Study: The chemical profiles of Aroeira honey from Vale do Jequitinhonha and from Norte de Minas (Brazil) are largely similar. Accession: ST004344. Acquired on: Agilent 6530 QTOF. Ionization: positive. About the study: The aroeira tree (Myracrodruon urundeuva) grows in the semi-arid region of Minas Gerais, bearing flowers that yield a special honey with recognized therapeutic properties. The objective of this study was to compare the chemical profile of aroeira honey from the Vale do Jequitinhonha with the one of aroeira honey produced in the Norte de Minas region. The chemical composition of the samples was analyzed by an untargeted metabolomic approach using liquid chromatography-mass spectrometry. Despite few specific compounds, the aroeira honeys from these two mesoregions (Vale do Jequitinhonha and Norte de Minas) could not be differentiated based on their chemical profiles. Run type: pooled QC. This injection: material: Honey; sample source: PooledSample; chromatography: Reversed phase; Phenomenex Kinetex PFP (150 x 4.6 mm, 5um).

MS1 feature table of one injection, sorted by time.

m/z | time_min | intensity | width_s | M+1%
203.054 | 1.18 | 2.8e3 | 17 | -
297.240 | 1.18 | 1.2e3 | 7 | -
136.062 | 1.18 | 1.2e3 | 3 | -
244.943 | 1.19 | 1.2e3 | 3 | -
161.060 | 1.19 | 2.9e3 | 31 | -
250.086 | 1.19 | 2.4e3 | 12 | -
167.034 | 1.19 | 2.2e3 | 27 | -
273.184 | 1.19 | 1.8e3 | 7 | -
129.055 | 1.19 | 1.5e3 | 19 | -
127.040 | 1.20 | 1.6e3 | 11 | -
105.034 | 1.20 | 1.3e3 | 16 | -
127.072 | 1.20 | 1.2e3 | 3 | -
149.062 | 1.22 | 2.0e3 | 5 | -
122.967 | 1.23 | 1.2e3 | 4 | -
107.068 | 1.23 | 1.2e3 | 4 | -
121.029 | 1.24 | 3.1e3 | 12 | -
133.065 | 1.24 | 1.1e3 | 25 | -
124.039 | 1.24 | 1.3e3 | 6 | -
279.159 | 1.25 | 2.3e3 | 13 | -
371.317 | 1.25 | 1.7e3 | 20 | -
150.111 | 1.26 | 1.4e3 | 8 | -
101.060 | 1.27 | 1.1e3 | 7 | -
111.044 | 1.28 | 1.7e3 | 12 | -
338.343 | 1.29 | 1.3e3 | 20 | -
244.940 | 1.29 | 1.8e3 | 6 | -
382.147 | 1.35 | 2.1e3 | 12 | -
110.008 | 1.35 | 1.1e3 | 6 | -
110.070 | 1.36 | 2.1e3 | 7 | -
419.316 | 1.38 | 1.9e3 | 30 | -
168.949 | 1.40 | 1.1e3 | 15 | -
124.965 | 1.41 | 1.1e3 | 14 | -
110.955 | 1.41 | 1.1e3 | 16 | -
122.968 | 1.44 | 2.3e3 | 44 | -
109.943 | 1.44 | 1.5e3 | 6 | -
122.097 | 1.45 | 3.4e3 | 4 | -
121.029 | 1.45 | 3.2e3 | 11 | -
105.068 | 1.45 | 1.1e3 | 2 | -
126.966 | 1.45 | 1.1e3 | 8 | -
109.101 | 1.46 | 1.6e3 | 8 | -
309.123 | 1.46 | 1.5e3 | 42 | -
